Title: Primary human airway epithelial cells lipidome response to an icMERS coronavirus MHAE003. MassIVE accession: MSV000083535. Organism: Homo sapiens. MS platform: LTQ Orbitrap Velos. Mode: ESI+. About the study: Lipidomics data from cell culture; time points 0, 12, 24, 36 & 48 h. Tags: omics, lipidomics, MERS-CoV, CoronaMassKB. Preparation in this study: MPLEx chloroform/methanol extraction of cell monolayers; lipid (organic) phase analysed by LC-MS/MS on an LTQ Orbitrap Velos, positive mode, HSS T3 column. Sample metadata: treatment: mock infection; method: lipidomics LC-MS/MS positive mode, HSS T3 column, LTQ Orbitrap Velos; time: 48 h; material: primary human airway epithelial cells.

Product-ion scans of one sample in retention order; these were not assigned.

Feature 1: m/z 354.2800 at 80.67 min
**high [> 25 %]** 103.132,175.152,337.393
**low [≤ 5 %]** 119.146,175.897,267.012,296.275

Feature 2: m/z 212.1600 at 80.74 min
**high [> 25 %]** 139.184,152.173,170.117
**mid [5–25 %]** 108.097,112.087,178.147,208.065
**low [≤ 5 %]** 60.939,81.114,118.976,150.935,179.204,183.981,187.126,200.146

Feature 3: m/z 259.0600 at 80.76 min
**high [> 25 %]** 185.175,199.192,200.222,202.239,217.230,229.192,241.300
**mid [5–25 %]** 129.162,156.943,175.169,182.180,183.197,201.173,204.120,208.246,211.248,215.207,231.288

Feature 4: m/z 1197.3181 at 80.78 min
**high [> 25 %]** 758.304,945.745,1009.931,1012.565,1050.483,1080.335,1097.071,1110.660,1112.569,1147.859,1163.057,1165.717,1179.688,1180.808
**mid [5–25 %]** 987.416,989.504,1045.582,1154.783

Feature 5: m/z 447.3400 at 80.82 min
**high [> 25 %]** 289.344,307.364,431.250
**mid [5–25 %]** 149.187,253.288,290.303,343.244,362.364,363.287,387.321,390.366,405.188,411.412,430.505
**low [≤ 5 %]** 286.016,412.493,419.442,439.112

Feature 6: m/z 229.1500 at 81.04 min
**high [> 25 %]** 171.144,211.252
**mid [5–25 %]** 170.020,183.176,187.233,212.224
**low [≤ 5 %]** 84.982,129.158,140.143,141.174,151.124,157.113,165.200,193.218

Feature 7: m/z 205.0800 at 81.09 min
**high [> 25 %]** 92.055,117.069,148.112,149.134,163.013,177.136,188.143,188.172

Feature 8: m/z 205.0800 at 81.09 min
**high [> 25 %]** 149.068,163.212,187.165
**mid [5–25 %]** 124.920,146.171,147.020,182.964,188.005
**low [≤ 5 %]** 78.113,137.083,185.133

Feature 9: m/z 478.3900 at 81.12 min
**high [> 25 %]** 322.914,360.839,419.852
**mid [5–25 %]** 102.128,263.901,281.912,304.903,359.842,418.856
**low [≤ 5 %]** 95.086,97.101,107.967,109.101,132.123,167.993,324.277,361.925,437.861

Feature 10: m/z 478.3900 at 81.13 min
**high [> 25 %]** 393.268,418.010,419.222,420.246,459.751,460.522,461.503
**mid [5–25 %]** 248.173,308.294,361.068,378.977,394.141,415.391,421.308,433.512,434.365,443.388,462.694

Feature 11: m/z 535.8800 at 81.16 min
**high [> 25 %]** 149.045,281.051,299.061,415.036,476.869
**mid [5–25 %]** 167.055,221.084,223.063,239.096,320.919,341.018,344.975,359.027,417.856,451.864,503.105
**low [≤ 5 %]** 434.862,476.761

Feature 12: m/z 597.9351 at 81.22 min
**high [> 25 %]** 513.550,537.553,539.646,579.688,580.778,581.654
**mid [5–25 %]** 354.310,437.505,451.470,465.531,512.715,535.015,538.529,540.492,553.234,553.909,562.704,563.722

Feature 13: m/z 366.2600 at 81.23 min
**high [> 25 %]** 97.101,137.132,154.120,162.016,268.302,348.211
**mid [5–25 %]** 100.043,195.011,275.794,286.783

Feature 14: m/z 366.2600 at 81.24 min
**high [> 25 %]** 348.401,349.349
**mid [5–25 %]** 281.237,294.357,322.382,323.312,324.349,325.316,331.397
**low [≤ 5 %]** 98.120,137.164,155.010,279.330,304.296,309.268,319.317,321.375,356.687

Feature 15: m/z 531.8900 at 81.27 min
**high [> 25 %]** 345.378,513.693,514.665,515.594
**mid [5–25 %]** 274.345,346.292,385.415,400.720,413.440,447.435,471.563,472.455,473.347,474.453,486.583,488.466,496.561,497.438

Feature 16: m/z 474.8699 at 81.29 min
**high [> 25 %]** 417.427,418.407,419.435,457.502
**mid [5–25 %]** 331.683,363.340,376.445,388.761,390.331,415.431,416.469,430.418,431.410,433.418,438.973,440.496,443.042,458.415

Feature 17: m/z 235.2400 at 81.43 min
**high [> 25 %]** 132.171,153.184,165.194,193.124,217.274
**mid [5–25 %]** 119.075,139.178,151.135,161.197,194.088
**low [≤ 5 %]** 141.106,159.105

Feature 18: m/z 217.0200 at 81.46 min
**high [> 25 %]** 199.155
**mid [5–25 %]** 113.982,115.143,134.978,143.124,156.178,158.181,176.115,182.229,189.182,214.835
**low [≤ 5 %]** 70.044,78.893,81.036,117.075,139.159

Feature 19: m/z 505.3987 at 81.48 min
**high [> 25 %]** 421.268,447.418,463.412,469.819,488.568,497.161
**mid [5–25 %]** 282.216,283.242,317.339,329.221,331.395,335.399,364.405,418.410,420.381,448.364,459.912,461.429

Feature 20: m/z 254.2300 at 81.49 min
**high [> 25 %]** 138.163,197.237,236.286,237.283
**mid [5–25 %]** 139.173,140.163,152.115,154.145,178.199,179.137,180.198,194.216,212.170
**low [≤ 5 %]** 114.105,153.185,197.995,218.223,226.113

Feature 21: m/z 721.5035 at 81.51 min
**high [> 25 %]** 184.178,595.614,597.787,661.846,663.629,703.007,703.922,704.854
**mid [5–25 %]** 578.724,580.832,636.111,647.752,659.389,660.809,677.900,679.752,685.886,709.975

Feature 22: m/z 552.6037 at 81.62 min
**high [> 25 %]** 534.816,535.833

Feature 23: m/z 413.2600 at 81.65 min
**high [> 25 %]** 301.294
**mid [5–25 %]** 255.073,302.349,328.214,355.295,394.440
**low [≤ 5 %]** 129.168,287.346,329.345,339.285,354.256,371.434

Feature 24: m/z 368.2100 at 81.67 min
**high [> 25 %]** 132.871,283.278,308.383,309.365,311.258,351.428
**mid [5–25 %]** 134.170,139.140,195.165,216.202,225.158,239.224,241.212,242.852,265.251,271.165,313.343,333.262

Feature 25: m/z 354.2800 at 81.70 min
**high [> 25 %]** 103.103,175.150,337.336
**mid [5–25 %]** 336.303
**low [≤ 5 %]** 267.223,270.108,294.227,346.379

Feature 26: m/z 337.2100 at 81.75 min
**high [> 25 %]** 221.217,277.287,278.315,293.292
**mid [5–25 %]** 109.137,162.200,179.171,180.146,187.227,191.163,208.152,219.233,220.248,222.228,226.104,252.142,292.199,316.804

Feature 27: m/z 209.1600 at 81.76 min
**high [> 25 %]** 149.090,167.111,191.167
**mid [5–25 %]** 192.061
**low [≤ 5 %]** 109.101,153.137,163.158,164.015,168.018,173.225,182.190,190.024,193.163

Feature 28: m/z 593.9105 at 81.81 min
**high [> 25 %]** 533.887,575.770,576.810,585.264
**mid [5–25 %]** 400.284,420.340,463.421,509.246,511.650,531.029,534.771,535.547,536.484,549.512,551.824,558.092,558.918,577.670

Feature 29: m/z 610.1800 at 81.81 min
**high [> 25 %]** 355.069
**mid [5–25 %]** 149.045,221.084,239.095,281.051,285.009,296.332,297.334,299.062,352.392,353.397,400.985,415.036,418.996,591.662

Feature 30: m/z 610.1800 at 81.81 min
**high [> 25 %]** 355.178,591.914
**mid [5–25 %]** 577.281,593.016
**low [≤ 5 %]** 221.203,281.108

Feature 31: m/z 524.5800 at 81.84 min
**high [> 25 %]** 506.740,507.771
**mid [5–25 %]** 439.330,464.570,465.480,466.517

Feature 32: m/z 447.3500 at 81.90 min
**high [> 25 %]** 141.123,289.195,307.328,429.445,431.234
**mid [5–25 %]** 149.142,287.719,387.456,389.391,430.418
**low [≤ 5 %]** 303.346,305.350,362.117,363.078,385.473,402.795,405.429,412.450

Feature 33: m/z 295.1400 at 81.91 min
**high [> 25 %]** 196.221,238.281,277.340
**mid [5–25 %]** 221.235,223.268,235.285,237.274
**low [≤ 5 %]** 139.118,149.020,174.106,179.205,185.201,211.195,219.213,222.242,236.251,239.178,253.297

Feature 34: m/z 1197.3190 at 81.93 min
**high [> 25 %]** 1179.525,1180.475
**mid [5–25 %]** 709.725,839.267,842.403,863.981,926.151,929.953,940.172,976.911,1011.345,1023.744,1097.186,1109.709,1112.846,1126.811,1154.880,1161.746

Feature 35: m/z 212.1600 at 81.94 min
**high [> 25 %]** 100.090,113.148,126.146,137.989
**mid [5–25 %]** 109.079,136.078,156.952

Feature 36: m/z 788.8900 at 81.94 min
**high [> 25 %]** 184.073,788.894
**low [≤ 5 %]** 125.000,185.077,186.078,284.331

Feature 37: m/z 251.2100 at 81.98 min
**high [> 25 %]** 154.179
**mid [5–25 %]** 154.816
**low [≤ 5 %]** 108.132,115.005,127.016,133.098,133.858,134.922,138.171,166.189,190.245,215.253

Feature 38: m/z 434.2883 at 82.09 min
**high [> 25 %]** 321.356,323.158,324.200,325.044,349.415,374.447,376.190,416.446,417.464
**mid [5–25 %]** 178.131,210.942,322.268,334.758,350.244,352.795,398.369,399.304,418.216

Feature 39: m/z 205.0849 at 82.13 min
**high [> 25 %]** 90.961,94.899,101.862,112.891,120.966,127.168,128.921,146.123,148.112,162.129,163.013,188.142

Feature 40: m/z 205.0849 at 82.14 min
**high [> 25 %]** 149.083,163.160,187.212
**mid [5–25 %]** 132.165,147.065
**low [≤ 5 %]** 80.080,133.119,146.047,164.115,181.170,184.096

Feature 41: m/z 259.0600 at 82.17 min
**high [> 25 %]** 185.172,185.972,198.250,242.185
**mid [5–25 %]** 129.152,140.145,158.049,175.051,204.015,206.853,215.165,242.970
**low [≤ 5 %]** 114.973,168.182

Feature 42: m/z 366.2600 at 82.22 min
**high [> 25 %]** 95.085,106.952,154.120
**mid [5–25 %]** 90.108,278.766,303.037

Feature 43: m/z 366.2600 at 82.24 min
**high [> 25 %]** 306.358,348.420
**mid [5–25 %]** 196.199,225.121,226.287,266.277,278.711,308.340,309.301,323.371,324.323,350.425
**low [≤ 5 %]** 170.173,190.232,211.180,214.959,269.336,328.758

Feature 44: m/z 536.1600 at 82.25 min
**high [> 25 %]** 149.045,281.051,299.062,415.036,417.857,476.870
**mid [5–25 %]** 167.055,221.084,223.063,320.919,322.914,341.018,344.976,358.844,359.029,434.860,451.862,503.107

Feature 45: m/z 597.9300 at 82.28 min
**high [> 25 %]** 513.486,537.680,538.510,539.544,579.742,580.752,581.693
**mid [5–25 %]** 255.323,299.370,455.378,465.537,497.718,510.454,512.609,540.559,541.395,555.693,560.328

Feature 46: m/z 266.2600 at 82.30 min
**high [> 25 %]** 209.242,248.301
**mid [5–25 %]** 140.094,151.125,152.180,168.075,181.153,208.261,249.249
**low [≤ 5 %]** 99.121,123.928,126.142,138.170,141.112,177.128,191.246,193.243,207.255

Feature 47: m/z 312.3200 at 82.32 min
**high [> 25 %]** 227.160,252.233,294.329
**mid [5–25 %]** 214.163,228.146,253.199,262.934,267.320,270.015,271.339,295.365
**low [≤ 5 %]** 109.072,169.217,194.152,251.275,270.704,276.691,285.217

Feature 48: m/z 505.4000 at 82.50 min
**high [> 25 %]** 447.511,487.680
**mid [5–25 %]** 223.192,311.367,343.335,350.928,389.377,417.389,420.205,445.672,446.451,463.444,469.477,470.430,476.399,486.907,488.676,497.077

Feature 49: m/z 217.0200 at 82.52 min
**high [> 25 %]** 157.179,158.094
**mid [5–25 %]** 176.132
**low [≤ 5 %]** 58.088,59.043,75.923,98.993,114.153,139.116,141.851,159.078

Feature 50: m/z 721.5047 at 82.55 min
**high [> 25 %]** 679.749,704.871,705.696
**mid [5–25 %]** 184.132,580.697,637.245,638.074,661.834,662.743,663.730,664.693,677.763,704.070,713.274
**low [≤ 5 %]** 598.777,617.870,686.852,687.895

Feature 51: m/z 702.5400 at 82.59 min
**high [> 25 %]** 364.370,684.811
**mid [5–25 %]** 339.344,390.452,684.137,685.813
**low [≤ 5 %]** 233.252,365.334,392.462,497.478,503.548,617.398,618.376,641.956,643.774,644.669,660.682,693.829

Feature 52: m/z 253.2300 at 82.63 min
**high [> 25 %]** 180.230,235.294,236.274
**mid [5–25 %]** 195.237,211.161
**low [≤ 5 %]** 113.952,134.841,157.154,182.133,212.218,237.064

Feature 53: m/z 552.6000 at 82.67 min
**high [> 25 %]** 534.820,535.794
**mid [5–25 %]** 496.534

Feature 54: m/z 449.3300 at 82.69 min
**high [> 25 %]** 95.111,115.152,123.117,138.859,174.094,179.027,260.761,295.037,328.328,419.428,423.801,436.000

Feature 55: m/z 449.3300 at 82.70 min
**high [> 25 %]** 389.445,431.531
**mid [5–25 %]** 290.326,291.364,303.298,352.039,364.325,392.422,405.668,432.529,433.359
**low [≤ 5 %]** 266.902,317.272,331.339,365.334,367.665,393.704,440.746

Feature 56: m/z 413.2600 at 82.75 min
**high [> 25 %]** 301.243,395.415
**mid [5–25 %]** 302.241,313.365,328.090,353.303,355.171,367.445,396.382
**low [≤ 5 %]** 129.172,171.107,273.332,329.206,354.402,368.442,371.225,385.348

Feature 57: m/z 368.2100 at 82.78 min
**high [> 25 %]** 132.173
**mid [5–25 %]** 132.890
**low [≤ 5 %]** 222.096,229.230,266.310,267.334,268.318,283.277,308.329,309.268,311.295,326.361,332.409,340.662,351.434,352.148

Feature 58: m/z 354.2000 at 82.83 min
**high [> 25 %]** 103.115,118.161,175.137,337.387
**low [≤ 5 %]** 119.138,175.953,270.120,279.336,296.262,312.386,335.366

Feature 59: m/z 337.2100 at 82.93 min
**high [> 25 %]** 179.219,235.234,277.265,279.347,280.352,293.338,295.153,320.246
**mid [5–25 %]** 165.129,181.174,208.972,221.263,223.216,252.001,253.185,263.312,292.185,309.294

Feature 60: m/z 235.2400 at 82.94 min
**high [> 25 %]** 193.092,218.266
**mid [5–25 %]** 119.079,136.178,152.186,161.187,165.203,175.988
**low [≤ 5 %]** 120.856,124.131,135.161,139.163,151.125,161.904,163.031,177.199,193.917,218.973

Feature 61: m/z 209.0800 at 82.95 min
**high [> 25 %]** 149.092,167.119,191.124
**mid [5–25 %]** 192.135
**low [≤ 5 %]** 110.135,119.117,121.138,150.184,153.176,164.025,166.193,168.084,180.047,186.085,193.041

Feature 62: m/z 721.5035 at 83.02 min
**high [> 25 %]** 184.095,595.681,597.689,636.126,661.836,663.712,677.656,703.037,703.984,704.744
**mid [5–25 %]** 464.401,505.753,607.360,623.796,643.653,660.981,678.847,685.782

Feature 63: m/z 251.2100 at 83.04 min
**high [> 25 %]** 154.197
**mid [5–25 %]** 139.159,140.182,154.905,175.190,209.205
**low [≤ 5 %]** 121.115,127.165,137.166,148.961,150.098,178.218,209.997,224.097,235.174

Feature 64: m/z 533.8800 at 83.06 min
**high [> 25 %]** 449.037,473.458,474.547,491.562,516.660
**mid [5–25 %]** 277.880,363.942,393.683,408.025,416.084,451.315,471.502,489.921,490.698,492.530,497.764,517.586,525.276

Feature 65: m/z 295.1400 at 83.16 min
**high [> 25 %]** 237.255,277.338
**mid [5–25 %]** 138.939,178.223,178.968,197.196,252.292
**low [≤ 5 %]** 123.054,126.002,141.934,157.197,165.201,218.265,219.272,261.129,267.294,279.084

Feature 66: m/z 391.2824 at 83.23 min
**high [> 25 %]** 113.112,149.045,279.192
**mid [5–25 %]** 167.079,261.320,373.389
**low [≤ 5 %]** 258.911,280.004,307.254,331.343,349.376

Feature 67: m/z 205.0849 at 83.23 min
**high [> 25 %]** 149.133,162.971,188.228
**mid [5–25 %]** 145.070,171.796,187.240,199.100
**low [≤ 5 %]** 93.976,119.975,164.074

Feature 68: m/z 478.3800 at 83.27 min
**high [> 25 %]** 322.914,360.839,419.852
**mid [5–25 %]** 102.128,263.901,281.912,304.904,418.854
**low [≤ 5 %]** 95.085,107.967,109.101,151.150,167.995,264.909,359.840,377.836,378.848,437.867

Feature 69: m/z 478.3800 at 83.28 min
**high [> 25 %]** 393.179,418.355,419.231,420.102,459.804,460.532,461.425
**mid [5–25 %]** 293.345,360.815,374.231,391.470,394.149,421.053,434.463,437.383,442.340,443.413,469.819

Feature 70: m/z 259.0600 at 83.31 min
**high [> 25 %]** 185.171,240.211,241.261
**mid [5–25 %]** 126.982,157.155,175.202,186.162,201.251,214.169,215.248,216.884,229.248,238.128
**low [≤ 5 %]** 101.072,137.171,142.065,143.174,224.251

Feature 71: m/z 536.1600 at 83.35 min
**high [> 25 %]** 149.045,281.051,299.062,415.036,476.870
**mid [5–25 %]** 167.055,221.084,223.063,239.095,320.919,341.018,344.976,359.028,417.857,451.862,476.758,503.106
**low [≤ 5 %]** 322.915

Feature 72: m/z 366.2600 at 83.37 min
**high [> 25 %]** 109.101,154.120,268.299
**mid [5–25 %]** 171.082,190.030,203.949,232.179,348.220,348.257

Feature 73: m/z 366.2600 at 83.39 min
**high [> 25 %]** 348.418,349.317
**mid [5–25 %]** 267.309,279.288,281.186,282.196,306.374,308.353,309.190,322.401,324.288,333.290,338.407
**low [≤ 5 %]** 220.222,238.212,320.320,334.400,344.226

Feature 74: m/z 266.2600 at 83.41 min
**high [> 25 %]** 153.143,155.150,167.937,181.094,195.191,206.263,207.266,210.256,238.794
**mid [5–25 %]** 98.064,128.155,170.181,204.260
